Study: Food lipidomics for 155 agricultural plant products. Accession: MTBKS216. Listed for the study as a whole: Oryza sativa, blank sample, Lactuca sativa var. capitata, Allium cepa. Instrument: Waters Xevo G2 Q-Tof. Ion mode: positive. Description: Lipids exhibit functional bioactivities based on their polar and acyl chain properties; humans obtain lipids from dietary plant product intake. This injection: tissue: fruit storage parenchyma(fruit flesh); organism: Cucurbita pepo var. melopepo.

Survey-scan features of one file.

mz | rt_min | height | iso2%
283.267 | 2.75 | 5.4e2 | -
712.483 | 2.75 | 5.4e2 | -
524.400 | 2.75 | 5.0e2 | -
445.372 | 2.77 | 1.7e3 | -
149.134 | 2.77 | 1.6e3 | -
121.102 | 2.77 | 4.8e2 | -
133.103 | 2.77 | 4.7e2 | -
367.267 | 2.79 | 1.8e3 | -
447.305 | 2.79 | 1.7e3 | -
417.368 | 2.79 | 1.4e3 | -
426.330 | 2.79 | 1.3e3 | -
251.184 | 2.79 | 1.2e3 | -
407.249 | 2.79 | 6.8e2 | -
127.077 | 2.79 | 6.0e2 | -
407.278 | 2.79 | 5.9e2 | -
166.954 | 2.79 | 4.9e2 | -
405.317 | 2.79 | 4.5e2 | -
405.300 | 2.81 | 1.1e3 | -
121.123 | 2.81 | 8.0e2 | -
297.269 | 2.81 | 6.9e2 | -
345.300 | 2.81 | 4.5e2 | -
384.350 | 2.83 | 1.9e3 | -
139.052 | 2.83 | 1.0e3 | -
193.139 | 2.83 | 9.7e2 | -
583.411 | 2.83 | 8.0e2 | -
119.092 | 2.84 | 8.0e2 | -
144.985 | 2.84 | 7.5e2 | -
338.342 | 2.85 | 1.6e3 | -
728.480 | 2.85 | 1.2e3 | -
129.104 | 2.85 | 1.0e3 | -
729.464 | 2.85 | 7.5e2 | -
427.351 | 2.86 | 5.6e2 | -
237.179 | 2.86 | 5.0e2 | -
689.495 | 2.86 | 6.9e2 | -
370.332 | 2.87 | 1.5e3 | -
552.403 | 2.87 | 1.4e3 | -
343.283 | 2.87 | 8.1e2 | -
315.256 | 2.87 | 5.9e2 | -
151.096 | 2.87 | 5.2e2 | -
171.148 | 2.88 | 1.2e3 | -
179.072 | 2.88 | 5.3e2 | -
601.413 | 2.88 | 4.6e2 | -
384.344 | 2.89 | 1.7e3 | -
171.142 | 2.89 | 5.9e2 | -
191.142 | 2.91 | 1.7e3 | -
270.243 | 2.91 | 1.4e3 | -
584.415 | 2.91 | 8.8e2 | -
149.134 | 2.91 | 7.6e2 | -
209.178 | 2.94 | 1.5e3 | -
119.090 | 2.94 | 1.1e3 | -
585.425 | 2.94 | 5.1e2 | -
695.452 | 2.94 | 4.5e2 | -
279.233 | 2.97 | 7.3e2 | -
717.439 | 2.97 | 7.0e2 | -
167.087 | 2.97 | 5.4e2 | -
140.069 | 2.98 | 1.8e3 | -
688.486 | 2.98 | 1.7e3 | -
188.959 | 2.98 | 1.5e3 | -
430.269 | 2.98 | 6.1e2 | -
690.503 | 2.99 | 1.6e3 | -
409.336 | 2.99 | 6.6e2 | -
417.335 | 2.99 | 5.4e2 | -
552.424 | 2.99 | 5.2e2 | -
691.519 | 2.99 | 5.2e2 | -
395.220 | 2.99 | 7.3e2 | -
716.521 | 2.99 | 6.4e2 | -
156.077 | 2.99 | 5.7e2 | -
132.100 | 2.99 | 5.2e2 | -
692.525 | 2.99 | 4.9e2 | -
213.188 | 3.00 | 6.4e2 | -
710.456 | 3.00 | 6.2e2 | -
420.324 | 3.00 | 5.3e2 | -
343.278 | 3.01 | 7.1e2 | -
332.293 | 3.01 | 6.5e2 | -
666.511 | 3.01 | 6.3e2 | -
429.376 | 3.01 | 8.2e2 | -
622.441 | 3.01 | 6.6e2 | -
226.180 | 3.01 | 5.2e2 | -
116.073 | 3.01 | 4.7e2 | -
107.070 | 3.01 | 4.6e2 | -
139.049 | 3.01 | 1.4e3 | -
121.125 | 3.01 | 7.3e2 | -
695.461 | 3.01 | 4.8e2 | -
119.088 | 3.02 | 1.1e3 | -
179.070 | 3.02 | 4.9e2 | -
365.322 | 3.04 | 1.9e3 | -
107.050 | 3.04 | 1.3e3 | -
689.496 | 3.04 | 6.2e2 | -
298.273 | 3.04 | 4.7e2 | -
349.274 | 3.06 | 1.7e3 | -
596.380 | 3.06 | 1.3e3 | -
404.310 | 3.06 | 1.1e3 | -
199.168 | 3.06 | 6.7e2 | -
596.407 | 3.07 | 1.5e3 | -
573.416 | 3.07 | 8.6e2 | -
566.420 | 3.08 | 6.0e2 | -
678.496 | 3.10 | 1.3e3 | -
692.517 | 3.10 | 1.0e3 | -
611.367 | 3.10 | 6.3e2 | -
402.357 | 3.10 | 4.9e2 | -
